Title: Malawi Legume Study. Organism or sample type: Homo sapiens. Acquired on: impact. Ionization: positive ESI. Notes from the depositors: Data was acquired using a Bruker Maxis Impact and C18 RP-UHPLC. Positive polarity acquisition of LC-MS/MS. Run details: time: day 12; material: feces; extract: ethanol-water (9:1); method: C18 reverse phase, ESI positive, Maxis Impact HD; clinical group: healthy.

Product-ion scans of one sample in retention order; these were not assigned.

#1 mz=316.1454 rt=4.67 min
m/z | I(rel)
----- | -----
109.0523 | 36
122.0877 | 40
124.0771 | 124
125.0792 | 63
134.1020 | 39
149.0601 | 255
149.9804 | 38
180.0552 | 40
180.1020 | 999
181.1080 | 207
196.0681 | 49
204.0326 | 49
214.0777 | 146
215.0990 | 39
222.0414 | 75
224.0598 | 91
225.0456 | 40
233.1295 | 56
240.0568 | 210
241.0177 | 40
242.0825 | 44
258.0670 | 113
260.0723 | 40
287.0486 | 43
298.7657 | 47
303.1433 | 40
303.1702 | 100
316.1422 | 130

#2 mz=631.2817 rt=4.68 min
m/z | I(rel)
----- | -----
99.0830 | 60
138.0585 | 58
206.0524 | 107
222.0476 | 94
224.0645 | 101
242.0719 | 94
266.1299 | 77
303.1680 | 201
307.2177 | 77
329.1192 | 225
341.1224 | 73
342.1189 | 69
345.1535 | 62
347.1250 | 491
359.1343 | 101
363.1249 | 77
365.1387 | 581
366.1375 | 79
377.1508 | 60
386.4425 | 60
401.1449 | 161
452.1852 | 90
506.1939 | 137
508.2142 | 129
526.2067 | 66
529.2025 | 62
629.3089 | 103
631.2806 | 999

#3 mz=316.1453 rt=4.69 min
m/z | I(rel)
----- | -----
120.0845 | 125
121.0888 | 169
124.0749 | 53
131.0856 | 45
138.0938 | 55
147.0579 | 60
149.0605 | 323
158.1132 | 58
162.0902 | 58
166.0863 | 117
180.1030 | 999
181.0512 | 95
181.1040 | 132
214.0530 | 53
222.0434 | 249
224.0429 | 47
224.0681 | 53
229.1600 | 53
240.0543 | 232
242.0747 | 47
243.0689 | 47
245.9587 | 47
257.0977 | 56
258.0759 | 146
285.1268 | 78
302.1717 | 49
303.1687 | 333
304.1718 | 72

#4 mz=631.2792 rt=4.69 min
m/z | I(rel)
----- | -----
180.1010 | 134
231.9782 | 81
242.0705 | 94
254.0656 | 110
271.2000 | 73
290.9280 | 65
303.1731 | 96
306.0938 | 69
329.1211 | 287
347.1324 | 694
348.1300 | 69
359.1284 | 132
365.1404 | 635
377.1429 | 116
383.1377 | 75
385.1350 | 118
385.2223 | 79
389.0594 | 77
392.1904 | 65
400.1317 | 140
401.1347 | 87
401.9843 | 65
452.1906 | 108
498.4401 | 75
508.2310 | 122
510.2071 | 94
624.2855 | 92
631.2784 | 999

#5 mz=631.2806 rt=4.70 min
m/z | I(rel)
----- | -----
136.0759 | 80
160.0485 | 88
181.1198 | 93
188.9446 | 85
213.9709 | 126
222.0438 | 140
262.0076 | 104
303.1751 | 88
329.1197 | 145
338.1073 | 137
347.1301 | 434
348.1284 | 80
354.7172 | 77
359.1401 | 107
365.1334 | 381
366.1416 | 189
376.9977 | 88
377.1295 | 135
381.1240 | 77
381.3205 | 82
428.2249 | 88
452.1672 | 80
506.1994 | 82
508.2047 | 159
509.1125 | 88
512.6553 | 115
587.2759 | 96
631.2763 | 999

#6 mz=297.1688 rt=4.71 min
m/z | I(rel)
----- | -----
83.0871 | 213
109.0895 | 272
125.0791 | 544
126.0875 | 349
127.1153 | 189
131.0744 | 467
132.0722 | 165
140.0773 | 171
154.0750 | 987
166.0878 | 999
172.0873 | 148
180.1014 | 762
181.1130 | 195
194.0050 | 160
199.1501 | 183
207.8885 | 284
212.1311 | 148
213.0097 | 154
216.9478 | 201
218.0477 | 165
223.9484 | 207
229.0507 | 148
235.1137 | 325
245.2328 | 189
247.0969 | 189
271.1483 | 160
273.0086 | 154
273.1557 | 177

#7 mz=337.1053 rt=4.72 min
m/z | I(rel)
----- | -----
83.0879 | 39
86.0947 | 40
89.0616 | 40
107.0870 | 37
113.0190 | 30
124.0776 | 78
137.0929 | 32
138.0956 | 59
153.0764 | 48
161.9425 | 42
166.0831 | 35
168.9857 | 49
180.1045 | 207
181.1030 | 58
184.0953 | 37
191.0413 | 34
205.0992 | 32
231.0386 | 43
285.0526 | 37
286.9189 | 40
303.1707 | 57
311.6694 | 34
313.1316 | 67
316.1417 | 124
318.1403 | 35
328.0908 | 38
335.2133 | 35
337.1049 | 999

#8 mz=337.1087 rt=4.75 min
m/z | I(rel)
----- | -----
84.0811 | 49
104.0472 | 56
180.1028 | 167
185.0134 | 37
222.0415 | 67
226.0336 | 30
230.2718 | 61
236.1310 | 63
237.0352 | 35
240.0536 | 49
251.0866 | 30
267.2095 | 33
276.1170 | 32
277.1433 | 40
280.0950 | 40
280.9230 | 40
289.1219 | 33
304.1267 | 58
312.8929 | 54
316.1585 | 44
324.0125 | 35
325.0914 | 56
331.1872 | 37
332.1451 | 39
335.1932 | 46
337.1067 | 999

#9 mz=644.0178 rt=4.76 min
m/z | I(rel)
----- | -----
105.0281 | 60
169.1070 | 68
212.1302 | 85
216.0638 | 53
259.0307 | 66
296.2585 | 87
313.1540 | 68
326.1223 | 72
359.1978 | 108
365.1337 | 49
400.8503 | 64
506.3522 | 51
524.0203 | 70
539.3088 | 66
556.2535 | 68
557.0441 | 83
562.0118 | 66
563.0354 | 49
564.4756 | 49
579.9401 | 72
581.0200 | 53
581.1564 | 49
593.7578 | 70
595.0160 | 53
602.0168 | 62
622.0057 | 53
641.0198 | 98
644.0090 | 999

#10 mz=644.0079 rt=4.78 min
m/z | I(rel)
----- | -----
100.9507 | 52
147.1191 | 55
149.0359 | 57
151.0752 | 52
171.1180 | 59
219.1752 | 66
244.9954 | 52
268.9860 | 66
288.9867 | 82
315.1348 | 84
318.3008 | 61
323.0450 | 73
375.8722 | 80
379.8115 | 73
382.2039 | 52
435.2436 | 52
447.0957 | 84
450.9407 | 57
474.1734 | 107
489.0150 | 61
506.9402 | 64
552.7379 | 64
564.3252 | 77
580.4413 | 64
591.6318 | 57
601.9136 | 71
640.8450 | 59
644.0117 | 999

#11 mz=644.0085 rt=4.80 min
m/z | I(rel)
----- | -----
80.0448 | 75
83.0266 | 70
88.0428 | 57
128.0709 | 53
187.1486 | 57
224.9634 | 61
231.1391 | 59
283.0444 | 88
299.1475 | 64
302.8556 | 59
333.1355 | 64
381.0100 | 55
384.8957 | 72
385.1317 | 55
391.1073 | 61
395.2390 | 75
413.8460 | 55
459.1742 | 55
546.1578 | 112
546.4557 | 75
547.1097 | 55
563.1674 | 59
592.5930 | 83
592.6548 | 66
602.0216 | 114
618.2665 | 64
634.9660 | 68
644.0127 | 999

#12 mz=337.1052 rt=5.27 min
m/z | I(rel)
----- | -----
105.0707 | 32
111.0843 | 22
115.0543 | 22
149.0918 | 43
157.0284 | 20
157.0779 | 20
199.9463 | 32
231.0337 | 37
255.0470 | 29
261.1313 | 32
263.0960 | 35
263.1466 | 22
267.2005 | 41
271.1958 | 24
289.1628 | 22
307.1156 | 30
314.9662 | 22
321.1913 | 23
321.2598 | 71
325.1668 | 20
328.8945 | 35
335.2255 | 25
337.1057 | 999

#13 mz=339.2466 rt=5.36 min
m/z | I(rel)
----- | -----
99.0542 | 70
133.0973 | 51
145.0332 | 42
156.9744 | 61
162.0082 | 91
163.1165 | 104
165.0967 | 53
188.1095 | 51
203.0434 | 51
210.9559 | 44
210.9866 | 47
223.0819 | 51
224.9997 | 59
229.1182 | 85
236.0793 | 51
262.1059 | 78
281.1054 | 55
288.1526 | 51
296.8948 | 55
302.9703 | 59
304.1488 | 49
304.1703 | 49
318.8883 | 68
331.1384 | 72
331.2108 | 59
335.1313 | 44
337.1050 | 999
337.2413 | 44

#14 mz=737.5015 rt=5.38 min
m/z | I(rel)
----- | -----
99.9848 | 72
184.0767 | 112
185.0789 | 126
266.8928 | 61
300.8154 | 65
302.1517 | 68
306.9409 | 65
331.9902 | 61
357.0611 | 91
399.8935 | 65
403.0327 | 88
423.1764 | 75
437.1418 | 68
480.2324 | 119
522.3047 | 63
538.4349 | 68
558.9807 | 68
561.1922 | 65
611.0327 | 63
624.1595 | 63
643.3425 | 75
684.6870 | 91
704.5396 | 105
712.0182 | 70
728.1918 | 82
734.5685 | 75
735.5849 | 79
737.4958 | 999

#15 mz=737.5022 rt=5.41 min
m/z | I(rel)
----- | -----
158.9764 | 20
184.0752 | 60
237.1691 | 19
356.0423 | 17
367.9105 | 17
369.1490 | 18
371.6770 | 17
415.3852 | 19
455.2134 | 23
457.1771 | 18
497.2671 | 20
541.5235 | 18
555.0411 | 20
611.4017 | 24
618.9794 | 26
639.2830 | 21
660.1251 | 20
673.8587 | 17
674.5084 | 19
681.8040 | 17
691.0094 | 19
693.8780 | 17
699.2306 | 23
701.0854 | 18
722.7397 | 24
734.1249 | 17
734.5646 | 36
737.5001 | 999

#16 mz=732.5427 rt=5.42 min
m/z | I(rel)
----- | -----
82.9303 | 315
82.9477 | 315
104.1088 | 342
117.0917 | 684
124.9938 | 465
135.0532 | 410
163.0177 | 397
184.0706 | 438
187.1043 | 383
204.0862 | 438
227.9709 | 370
259.0993 | 315
336.1590 | 329
367.1895 | 493
433.9202 | 410
436.1847 | 506
462.1921 | 438
470.6592 | 383
505.3288 | 342
531.2140 | 329
576.0945 | 465
644.0046 | 397
672.9462 | 520
689.3879 | 329
701.0054 | 424
715.5029 | 315
716.5061 | 356
732.5516 | 999

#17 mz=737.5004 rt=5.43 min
m/z | I(rel)
----- | -----
117.0944 | 23
129.1013 | 17
195.0871 | 17
221.0312 | 17
250.9824 | 15
346.1289 | 16
364.3691 | 16
375.1858 | 19
428.0533 | 31
432.2123 | 17
454.2331 | 16
470.1625 | 20
497.1391 | 21
511.1570 | 15
596.3671 | 22
600.9608 | 19
606.3502 | 15
614.4036 | 17
624.9833 | 20
643.6732 | 19
644.3756 | 19
657.3954 | 17
673.8868 | 18
677.9861 | 18
681.2158 | 19
730.2664 | 19
733.5393 | 23
737.5031 | 999

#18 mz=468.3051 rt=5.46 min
m/z | I(rel)
----- | -----
113.0607 | 81
121.0639 | 91
133.0969 | 72
165.0278 | 100
184.0724 | 415
185.0957 | 78
187.0026 | 66
194.9374 | 66
194.9864 | 69
245.0245 | 75
257.1295 | 66
264.2649 | 78
266.2392 | 91
270.1673 | 91
277.0078 | 75
281.0180 | 69
290.2455 | 69
294.2083 | 94
331.1636 | 69
363.0020 | 78
417.0948 | 78
419.1415 | 69
425.7558 | 72
437.6776 | 128
445.1419 | 69
446.4983 | 69
450.2816 | 78
468.3032 | 999

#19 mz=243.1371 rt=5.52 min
m/z | I(rel)
----- | -----
123.1171 | 122
124.0341 | 84
134.0141 | 112
162.0619 | 103
168.9409 | 61
172.9468 | 64
190.9630 | 51
195.9705 | 109
202.9747 | 67
205.9721 | 90
207.0418 | 61
213.8650 | 61
213.9521 | 67
215.0265 | 74
240.0140 | 84
243.1352 | 999

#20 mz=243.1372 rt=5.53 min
m/z | I(rel)
----- | -----
125.9730 | 59
150.9886 | 61
161.0136 | 46
163.1506 | 52
184.9905 | 41
195.0187 | 43
200.9402 | 66
202.0341 | 55
209.9781 | 61
218.9547 | 57
219.1752 | 48
224.0938 | 43
225.1779 | 46
233.0696 | 61
233.1047 | 43
243.1368 | 999

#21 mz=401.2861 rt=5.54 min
m/z | I(rel)
----- | -----
85.0301 | 61
85.1019 | 59
115.0384 | 61
133.0544 | 70
204.9621 | 72
212.9105 | 52
220.1759 | 61
246.8967 | 54
258.8800 | 61
285.0815 | 54
325.0574 | 61
343.1539 | 59
354.2777 | 65
354.9397 | 77
357.9979 | 59
360.0898 | 59
366.2976 | 92
367.3084 | 54
368.3112 | 59
376.9956 | 74
384.2785 | 85
384.3156 | 79
385.3128 | 79
387.0068 | 74
393.9701 | 77
399.0762 | 101
399.3083 | 214
401.2888 | 999

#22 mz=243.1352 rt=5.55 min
m/z | I(rel)
----- | -----
109.1021 | 66
136.0066 | 61
173.0118 | 55
177.0163 | 72
193.0079 | 66
207.1440 | 72
209.0291 | 66
225.0546 | 74
236.9894 | 55
243.1339 | 999

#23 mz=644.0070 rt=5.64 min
m/z | I(rel)
----- | -----
101.0599 | 81
154.9340 | 77
170.0851 | 139
235.0595 | 119
275.1088 | 103
315.2564 | 84
332.9495 | 84
340.2188 | 97
355.0815 | 93
413.9875 | 106
491.1939 | 103
493.1588 | 97
493.4317 | 106
539.2740 | 110
552.1963 | 87
557.2744 | 193
558.2963 | 90
578.9862 | 87
587.3903 | 103
593.3032 | 84
598.3105 | 200
599.2883 | 90
616.3124 | 106
622.0236 | 87
624.2850 | 103
641.0066 | 116
641.9990 | 90
644.0128 | 999

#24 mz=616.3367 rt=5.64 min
m/z | I(rel)
----- | -----
188.0903 | 641
206.1015 | 327
206.9713 | 265
229.9229 | 351
244.9243 | 432
245.9375 | 999
246.9234 | 290
247.9320 | 752
248.9128 | 265
267.9395 | 524
274.9308 | 604
287.9471 | 900
289.9408 | 382
290.9305 | 456
304.6679 | 308
309.9553 | 302
313.2744 | 672
314.2583 | 290
331.9439 | 296
332.9339 | 358
391.9835 | 308
393.9724 | 586
413.9766 | 382
476.0005 | 271
477.9805 | 500
532.3011 | 679
540.0044 | 833
598.3415 | 728

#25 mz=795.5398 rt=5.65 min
m/z | I(rel)
----- | -----
120.0776 | 60
184.0735 | 142
260.9916 | 45
266.9978 | 52
319.1487 | 49
337.0917 | 52
379.9662 | 54
426.8636 | 45
460.8376 | 45
477.2747 | 72
539.9166 | 47
540.9917 | 52
547.7664 | 49
556.5209 | 58
644.0148 | 52
650.5226 | 45
679.3663 | 52
687.7204 | 49
691.4260 | 47
717.0020 | 74
751.3879 | 45
771.9269 | 58
776.9513 | 50
777.1799 | 56
778.8268 | 66
786.3665 | 49
793.5311 | 50
795.5386 | 999

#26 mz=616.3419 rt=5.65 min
m/z | I(rel)
----- | -----
122.0634 | 242
134.0594 | 242
185.9479 | 305
188.0903 | 390
206.1006 | 314
227.9216 | 417
243.9417 | 251
245.9354 | 488
246.9217 | 614
247.9302 | 632
287.9504 | 574
289.9466 | 426
309.9557 | 340
313.2773 | 788
329.9620 | 363
331.9525 | 237
353.9560 | 363
393.9734 | 363
411.9790 | 363
413.9784 | 358
415.9738 | 287
455.9687 | 273
455.9954 | 255
475.9952 | 726
532.2998 | 435
540.0089 | 771
558.0074 | 448
616.3378 | 999

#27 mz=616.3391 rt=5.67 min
m/z | I(rel)
----- | -----
138.0554 | 153
140.0685 | 165
152.0704 | 257
188.0921 | 349
204.9739 | 190
243.9402 | 303
245.9332 | 144
247.9300 | 169
250.9128 | 165
265.9431 | 153
267.9438 | 218
269.9309 | 285
289.9398 | 144
290.9306 | 144
309.9573 | 181
313.2742 | 999
314.2763 | 169
331.9491 | 276
351.9574 | 233
353.9585 | 147
393.9689 | 254
455.9798 | 245
475.9968 | 245
477.9904 | 215
532.3072 | 389
539.9621 | 169
540.0166 | 270
599.3385 | 147

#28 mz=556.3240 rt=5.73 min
m/z | I(rel)
----- | -----
74.9057 | 137
86.0621 | 179
123.0393 | 94
146.0819 | 859
164.0947 | 179
197.1016 | 117
251.1303 | 94
273.9056 | 104
308.6902 | 101
313.2730 | 999
314.2796 | 120
337.1178 | 117
343.0754 | 101
348.0334 | 101
361.2227 | 91
402.7227 | 88
434.0936 | 104
450.2934 | 98
455.0403 | 91
474.9517 | 98
502.5243 | 133
508.5600 | 101
520.9931 | 111
532.6661 | 91
535.2014 | 98
539.2888 | 98
544.0172 | 107
556.3229 | 950

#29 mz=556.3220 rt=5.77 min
m/z | I(rel)
----- | -----
86.0411 | 66
86.0623 | 153
128.0689 | 102
146.0109 | 58
146.0822 | 730
164.0936 | 64
189.1307 | 64
220.0343 | 64
237.9574 | 48
251.0176 | 54
313.2740 | 504
314.2789 | 97
351.7178 | 66
371.1574 | 52
377.9342 | 64
381.7342 | 72
399.0328 | 81
400.0292 | 60
423.8376 | 50
436.2123 | 68
464.9311 | 52
491.3165 | 52
494.2196 | 75
497.9870 | 50
538.1628 | 68
538.3047 | 116
546.7720 | 52
556.3211 | 999

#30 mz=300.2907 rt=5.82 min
m/z | I(rel)
----- | -----
95.0184 | 75
99.0840 | 65
102.9753 | 95
123.1167 | 92
154.9402 | 68
181.1171 | 109
192.8943 | 95
197.1048 | 78
212.1733 | 95
213.0419 | 65
221.9882 | 61
237.9115 | 68
254.2883 | 109
255.1123 | 65
256.2677 | 61
258.1060 | 109
270.2676 | 72
270.9925 | 61
277.1011 | 116
282.2831 | 494
283.2331 | 72
283.2921 | 194
284.2962 | 372
289.1787 | 112
300.2946 | 999

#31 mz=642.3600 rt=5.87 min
m/z | I(rel)
----- | -----
121.1032 | 640
136.9231 | 999
158.9073 | 375
166.0873 | 515
172.9414 | 609
177.9473 | 952
190.9565 | 609
193.0950 | 390
212.9014 | 593
255.2137 | 406
339.2892 | 500
347.0400 | 390
490.2975 | 500
498.0189 | 406
539.2778 | 749
548.2427 | 375
557.2735 | 562
558.3144 | 578
570.5016 | 406
575.3112 | 453
578.1487 | 437
583.6846 | 562
592.1361 | 421
593.1684 | 593
593.2870 | 500
595.0164 | 593
598.3163 | 609
616.3187 | 702

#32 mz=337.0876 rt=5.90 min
m/z | I(rel)
----- | -----
161.0133 | 891
163.0000 | 513
170.0606 | 459
175.1245 | 540
180.1031 | 459
200.1040 | 675
220.9689 | 621
248.9972 | 999
255.1599 | 432
264.2509 | 459
275.0514 | 864
288.8711 | 540
290.1573 | 486
296.0498 | 891
305.8609 | 783
309.1222 | 540
318.1113 | 756
331.2113 | 567
335.3056 | 675

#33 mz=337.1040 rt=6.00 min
m/z | I(rel)
----- | -----
85.1030 | 41
119.0902 | 38
132.0044 | 27
156.0534 | 33
159.0078 | 37
159.0547 | 32
165.0986 | 50
170.0490 | 28
172.9524 | 27
185.0075 | 44
217.0748 | 26
218.0190 | 27
261.0880 | 26
289.1557 | 60
298.3007 | 26
314.9230 | 20
317.3017 | 24
319.1938 | 26
319.3122 | 46
321.1191 | 20
337.1052 | 999

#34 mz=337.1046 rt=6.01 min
m/z | I(rel)
----- | -----
124.0890 | 54
126.0928 | 47
137.0567 | 35
139.0333 | 67
141.0715 | 30
149.0727 | 49
156.0363 | 97
159.0353 | 32
180.0997 | 34
184.1468 | 40
219.1203 | 37
225.0962 | 37
238.0471 | 34
238.0792 | 49
240.1393 | 29
248.9427 | 34
274.8654 | 50
289.1430 | 57
300.9077 | 27
303.0987 | 39
303.1280 | 29
321.2965 | 49
331.2367 | 50
335.2036 | 47
335.2767 | 34
337.1080 | 999

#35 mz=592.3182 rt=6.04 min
m/z | I(rel)
----- | -----
133.9713 | 22
180.1020 | 259
181.1126 | 34
213.1459 | 30
254.0120 | 21
257.1372 | 27
271.1460 | 24
282.8131 | 24
299.1400 | 315
300.1414 | 52
301.1547 | 999
302.1598 | 237
303.0097 | 21
303.1183 | 21
303.1685 | 368
304.1708 | 105
343.1702 | 40
353.3060 | 29
354.9081 | 21
406.2148 | 22
464.2249 | 60
466.2364 | 110
467.2294 | 27
468.2323 | 25
526.7362 | 23
589.2916 | 43
589.3123 | 44
590.2923 | 24

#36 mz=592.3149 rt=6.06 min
m/z | I(rel)
----- | -----
124.0786 | 37
136.9470 | 32
177.1139 | 37
180.1028 | 399
181.0692 | 33
181.1048 | 104
184.0740 | 28
211.1153 | 32
213.1376 | 38
229.1380 | 51
243.1255 | 32
253.1357 | 32
256.1087 | 31
259.0723 | 30
297.1227 | 41
299.1423 | 318
300.1472 | 53
301.1545 | 999
302.1597 | 293
303.1683 | 433
304.1787 | 77
343.1666 | 81
452.0256 | 40
466.2401 | 113
467.2403 | 68
473.2745 | 32
589.3125 | 42
592.3083 | 51

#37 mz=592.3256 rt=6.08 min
m/z | I(rel)
----- | -----
119.9733 | 35
134.0967 | 33
149.0688 | 30
180.1020 | 401
181.1082 | 72
197.1078 | 33
199.0909 | 45
213.1098 | 31
273.1634 | 84
274.1712 | 39
299.1407 | 447
301.0574 | 34
301.1552 | 999
301.8787 | 44
302.1530 | 140
303.1305 | 46
303.1705 | 499
304.1735 | 112
333.1872 | 31
343.1634 | 51
464.1949 | 36
465.2309 | 32
466.2360 | 104
467.2332 | 48
501.2447 | 32
589.3036 | 62
590.2482 | 41
590.3549 | 36

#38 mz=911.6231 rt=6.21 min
m/z | I(rel)
----- | -----
109.1018 | 45
112.0754 | 31
171.0013 | 37
175.1322 | 39
184.0747 | 51
223.1347 | 57
242.9409 | 39
254.0938 | 66
264.1286 | 34
276.0646 | 48
317.0447 | 44
331.2110 | 38
365.0479 | 57
365.1406 | 45
387.0215 | 47
443.8497 | 48
453.1707 | 55
459.0074 | 41
459.2876 | 41
518.2589 | 31
534.8789 | 34
579.3046 | 31
759.6914 | 32
769.4494 | 45
840.0604 | 34
892.8544 | 44
907.6338 | 39
911.6246 | 999

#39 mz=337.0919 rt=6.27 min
m/z | I(rel)
----- | -----
79.0546 | 575
85.1000 | 775
93.0765 | 999
134.9292 | 600
181.0999 | 500
220.0261 | 500
236.0594 | 450
259.2011 | 724
260.9612 | 699
284.1093 | 450
292.3000 | 525
299.1445 | 425
335.1777 | 525

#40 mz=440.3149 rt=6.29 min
m/z | I(rel)
----- | -----
95.0846 | 109
111.1182 | 103
125.1288 | 67
131.0045 | 91
140.0666 | 113
142.0255 | 75
155.0233 | 53
191.8797 | 73
238.1289 | 53
264.0658 | 51
266.2890 | 617
267.2920 | 251
277.1493 | 71
284.2935 | 107
299.2545 | 65
351.7111 | 53
354.7733 | 49
357.2169 | 57
364.2735 | 51
392.9872 | 49
395.2569 | 61
398.2762 | 77
399.1902 | 63
418.8443 | 59
419.9657 | 49
420.2731 | 115
438.2188 | 67
438.3018 | 999

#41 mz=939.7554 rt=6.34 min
m/z | I(rel)
----- | -----
321.2098 | 116
323.2501 | 34
339.2206 | 366
340.2247 | 91
345.2363 | 129
357.1823 | 28
357.2314 | 473
358.2332 | 91
375.2419 | 259
376.2451 | 81
639.4875 | 999
640.4919 | 430
641.4926 | 81

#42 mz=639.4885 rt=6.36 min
m/z | I(rel)
----- | -----
184.0790 | 76
205.0251 | 70
206.1197 | 73
223.0948 | 100
310.3149 | 70
317.1243 | 70
321.2079 | 235
329.3082 | 79
337.1063 | 128
337.2186 | 76
339.2193 | 685
339.3847 | 76
340.2278 | 171
345.2332 | 79
357.2303 | 691
375.2440 | 299
403.0799 | 70
406.1176 | 79
459.1825 | 70
460.7486 | 73
497.3220 | 94
533.0743 | 76
560.3396 | 97
608.0178 | 70
629.0435 | 70
637.3151 | 76
637.3856 | 94
639.4918 | 999

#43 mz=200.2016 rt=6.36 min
m/z | I(rel)
----- | -----
74.9303 | 48
81.0718 | 66
128.9504 | 46
155.9689 | 60
158.0048 | 36
158.9613 | 42
159.0180 | 56
159.9716 | 40
162.0068 | 42
163.1466 | 60
176.9702 | 138
177.9579 | 64
194.9868 | 42
200.2036 | 999

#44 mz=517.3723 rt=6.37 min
m/z | I(rel)
----- | -----
104.1096 | 306
125.0014 | 42
142.0267 | 48
143.0083 | 42
146.9844 | 56
184.0738 | 639
226.0364 | 60
239.2740 | 72
240.9705 | 58
271.1934 | 46
285.1743 | 56
315.2865 | 52
327.1899 | 46
332.1081 | 54
345.2332 | 44
384.1342 | 54
402.0970 | 48
459.2111 | 48
459.2501 | 161
466.7622 | 64
475.0783 | 44
477.9715 | 58
485.2740 | 46
502.3455 | 46
504.3501 | 70
514.2651 | 50
515.3187 | 93
517.3739 | 999

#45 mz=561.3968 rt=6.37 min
m/z | I(rel)
----- | -----
103.0145 | 78
189.0011 | 50
226.9590 | 70
255.1196 | 53
281.2589 | 55
301.1636 | 75
320.8474 | 48
323.2648 | 63
335.1551 | 55
339.3195 | 55
356.3146 | 70
443.0026 | 53
447.2018 | 100
449.1981 | 50
459.2106 | 63
465.3028 | 50
495.1679 | 65
503.6702 | 65
504.8130 | 63
505.2498 | 48
508.8053 | 50
511.3596 | 48
513.2037 | 55
516.7715 | 55
520.2416 | 80
522.3456 | 70
559.4990 | 65
561.3988 | 999

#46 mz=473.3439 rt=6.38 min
m/z | I(rel)
----- | -----
99.0790 | 74
111.1151 | 80
115.0780 | 51
133.0872 | 49
149.0936 | 67
165.0888 | 47
175.1290 | 58
205.1230 | 51
233.1436 | 51
261.0144 | 45
264.2793 | 60
271.2544 | 54
283.1843 | 47
314.2872 | 51
334.3173 | 54
338.7109 | 60
353.2638 | 40
359.1140 | 38
400.0050 | 42
402.9705 | 51
411.1644 | 45
411.2141 | 54
422.3269 | 58
433.2274 | 94
449.1219 | 51
451.7710 | 51
462.2454 | 40
473.3452 | 999

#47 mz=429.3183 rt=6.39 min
m/z | I(rel)
----- | -----
85.0280 | 59
121.1037 | 57
137.0943 | 52
149.0924 | 64
156.9847 | 52
161.0357 | 47
161.8782 | 102
173.1008 | 76
186.9827 | 45
198.9502 | 47
200.1030 | 69
211.0109 | 154
213.0843 | 76
216.9176 | 62
227.0698 | 52
230.0657 | 52
237.0705 | 47
244.9967 | 80
285.9031 | 50
309.3058 | 62
310.1830 | 62
345.2340 | 54
355.1927 | 52
365.2265 | 50
404.2419 | 52
426.3466 | 88
427.3591 | 73
429.3194 | 999

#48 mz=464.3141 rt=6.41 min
m/z | I(rel)
----- | -----
82.0709 | 159
91.0358 | 134
121.1031 | 146
132.0170 | 229
155.0096 | 299
165.0901 | 204
181.1099 | 134
223.0912 | 134
258.1078 | 146
278.9368 | 204
281.1595 | 191
292.2429 | 362
292.3030 | 999
293.3081 | 509
296.8767 | 140
301.0086 | 140
303.2711 | 146
310.3129 | 445
327.2928 | 312
328.6587 | 153
390.2022 | 165
399.2426 | 172
420.1995 | 165
424.9117 | 140
427.3560 | 146
444.3645 | 185
446.2261 | 178
446.3122 | 312

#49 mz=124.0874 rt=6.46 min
m/z | I(rel)
----- | -----
84.0447 | 126
113.9631 | 60
124.0866 | 999

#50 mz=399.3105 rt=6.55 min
m/z | I(rel)
----- | -----
85.0271 | 234
86.0309 | 87
95.0851 | 97
107.0843 | 87
147.0029 | 74
151.1253 | 77
154.9668 | 70
232.9205 | 70
270.9241 | 134
271.9382 | 94
305.0796 | 70
307.1917 | 87
311.2965 | 107
313.2045 | 77
332.2007 | 104
338.9853 | 84
357.2088 | 77
357.9651 | 90
360.0016 | 104
368.9943 | 117
373.9691 | 70
376.9977 | 97
383.3347 | 127
386.9998 | 70
392.2413 | 90
397.2261 | 70
397.2822 | 87
399.3124 | 999

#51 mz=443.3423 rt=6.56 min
m/z | I(rel)
----- | -----
133.9698 | 288
139.1175 | 423
151.0727 | 372
163.0772 | 406
164.0803 | 474
165.0894 | 474
183.0860 | 440
235.0544 | 423
261.8203 | 356
280.0976 | 440
289.8982 | 322
299.2622 | 322
316.0917 | 423
356.0370 | 305
357.2381 | 389
359.0300 | 457
371.1690 | 457
375.1238 | 999
379.0750 | 423
399.7473 | 356
400.9937 | 356
406.0396 | 322
423.3458 | 322
433.7333 | 406
441.2932 | 389
441.8037 | 305
